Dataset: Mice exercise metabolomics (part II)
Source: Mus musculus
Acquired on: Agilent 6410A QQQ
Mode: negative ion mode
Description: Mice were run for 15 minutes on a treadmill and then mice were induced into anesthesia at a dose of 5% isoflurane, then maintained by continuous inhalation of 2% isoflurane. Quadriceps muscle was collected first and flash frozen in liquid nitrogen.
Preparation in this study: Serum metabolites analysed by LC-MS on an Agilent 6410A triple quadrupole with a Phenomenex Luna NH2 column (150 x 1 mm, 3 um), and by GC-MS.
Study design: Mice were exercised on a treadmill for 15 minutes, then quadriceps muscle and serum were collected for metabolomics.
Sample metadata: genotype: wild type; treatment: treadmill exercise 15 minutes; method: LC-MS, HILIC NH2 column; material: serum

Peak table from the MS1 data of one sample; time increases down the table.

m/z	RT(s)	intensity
162.841	1336	1.2e3
261.063	1336	1.1e3
274.888	1336	8.6e2
331.923	1338	9.7e2
195.814	1339	1.6e3
272.887	1339	1.4e3
259.924	1340	1.5e3
332.917	1340	1.1e3
160.844	1340	9.9e2
270.890	1340	8.8e2
156.948	1340	8.5e2
314.910	1341	1.8e3
503.281	1341	1.0e3
299.824	1341	9.5e2
255.825	1343	1.1e3
260.921	1343	9.9e2
352.862	1343	9.9e2
306.079	1344	2.1e3
249.042	1344	1.5e3
195.818	1344	1.4e3
261.059	1344	9.6e2
248.979	1345	1.2e3
518.852	1345	8.8e2
255.240	1346	2.9e3
338.901	1347	1.3e3
234.930	1348	2.9e3
197.815	1348	1.5e3
297.826	1348	1.3e3
257.823	1348	1.1e3
246.895	1348	8.6e2
347.046	1349	1.0e3
285.102	1351	1.3e3
196.907	1351	1.2e3
290.908	1351	8.6e2
255.235	1352	3.3e3
257.927	1352	1.7e3
259.927	1352	1.3e3
487.285	1352	1.2e3
255.824	1352	1.1e3
521.987	1352	9.9e2
214.917	1353	1.5e3
332.916	1353	1.3e3
248.975	1353	1.2e3
474.846	1354	1.1e3
136.944	1355	2.7e3
255.830	1357	1.2e3
208.077	1357	1.0e3
366.889	1358	1.4e3
260.923	1358	1.2e3
174.956	1359	2.3e3
176.048	1359	1.4e3
257.822	1359	1.0e3
156.948	1359	1.0e3
312.915	1360	4.1e3
287.917	1360	1.9e3
372.975	1360	1.4e3
257.827	1360	1.0e3
274.887	1360	8.6e2
397.867	1361	1.1e3
196.911	1361	1.0e3
395.872	1361	1.0e3
274.883	1361	9.5e2
289.909	1361	8.7e2
173.964	1364	2.3e3
311.915	1364	1.5e3
214.921	1364	1.4e3
255.825	1364	1.3e3
249.039	1364	1.2e3
248.978	1364	1.2e3
276.935	1364	1.1e3
312.911	1367	3.8e3
255.240	1367	2.9e3
290.911	1367	1.1e3
297.829	1367	1.0e3
306.081	1368	2.1e3
209.938	1368	1.9e3
261.063	1369	9.2e2
335.910	1370	1.5e3
272.890	1370	1.3e3
414.878	1370	9.1e2
199.812	1370	8.4e2
174.960	1371	2.1e3
255.829	1371	1.3e3
176.051	1371	1.2e3
195.815	1371	1.2e3
313.911	1372	1.3e3
194.914	1372	1.1e3
136.940	1374	3.6e3
155.951	1374	1.4e3
283.270	1375	1.5e3
191.024	1375	1.4e3
380.911	1375	1.0e3
487.282	1375	9.7e2
331.925	1375	8.9e2
366.893	1376	1.1e3
272.886	1377	1.5e3
274.885	1377	9.2e2
440.876	1378	1.8e3
176.048	1378	1.4e3
196.907	1378	1.2e3
162.843	1378	1.1e3
329.926	1378	1.0e3
214.918	1379	1.7e3
198.958	1379	1.1e3
261.063	1382	1.1e3
230.921	1382	8.6e2
259.927	1383	1.4e3
276.937	1383	1.1e3
160.848	1384	1.3e3
255.829	1384	1.1e3
132.941	1385	9.9e2
335.910	1386	1.5e3
297.831	1386	1.3e3
332.920	1387	1.5e3
487.288	1387	1.0e3
193.065	1387	8.5e2
248.975	1388	1.1e3
197.811	1389	1.7e3
274.888	1389	1.1e3
260.926	1389	1.1e3
366.897	1389	9.7e2
518.851	1391	1.0e3
157.130	1392	1.1e3
329.926	1392	9.0e2
261.059	1393	1.3e3
199.809	1393	8.4e2
255.238	1394	2.9e3
310.906	1394	1.9e3
297.827	1394	1.0e3
372.980	1394	1.0e3
194.908	1396	1.1e3
59.017	1396	8.5e2
325.019	1396	8.4e2
248.978	1397	1.1e3
337.903	1398	1.8e3
257.821	1398	1.1e3
155.948	1398	1.1e3
276.933	1398	9.0e2
274.884	1398	9.0e2
176.049	1399	1.5e3
249.038	1399	1.5e3
352.859	1399	9.1e2
209.941	1400	1.5e3
332.918	1400	1.2e3
211.937	1400	8.7e2
325.025	1400	8.6e2
247.044	1401	3.3e3
196.906	1401	1.3e3
233.927	1402	3.0e3
259.925	1402	1.5e3
439.877	1402	9.4e2
299.823	1402	9.0e2
194.942	1405	9.5e2
136.942	1407	3.7e3
283.269	1407	1.5e3
197.813	1407	1.3e3
195.817	1407	1.2e3
214.918	1408	1.8e3
306.083	1408	1.7e3
249.042	1408	1.6e3
160.846	1408	1.2e3
194.913	1408	1.2e3
313.913	1409	1.2e3
248.979	1409	1.1e3
234.927	1410	3.3e3
330.921	1410	2.8e3
174.960	1410	2.4e3
276.935	1410	1.1e3
233.929	1411	3.1e3
196.908	1411	1.4e3
372.974	1411	1.2e3
257.826	1411	1.0e3
397.867	1411	9.3e2
116.966	1412	9.5e2
503.277	1412	8.4e2
157.125	1413	1.2e3
191.024	1413	1.2e3
274.885	1414	9.8e2
260.926	1415	1.1e3
414.880	1415	1.0e3
487.283	1415	9.1e2
211.933	1415	9.0e2
248.975	1416	9.7e2
332.917	1417	1.2e3
293.895	1417	9.4e2
233.928	1419	3.2e3
330.922	1419	3.1e3
209.941	1419	1.5e3
395.873	1419	1.0e3
174.957	1420	2.7e3
396.869	1421	3.3e3
272.888	1421	1.5e3
338.902	1422	1.4e3
136.940	1423	3.7e3
287.918	1423	1.8e3
276.939	1423	1.0e3
290.911	1423	8.9e2
337.902	1425	1.9e3
199.807	1425	8.3e2
364.892	1426	2.4e3
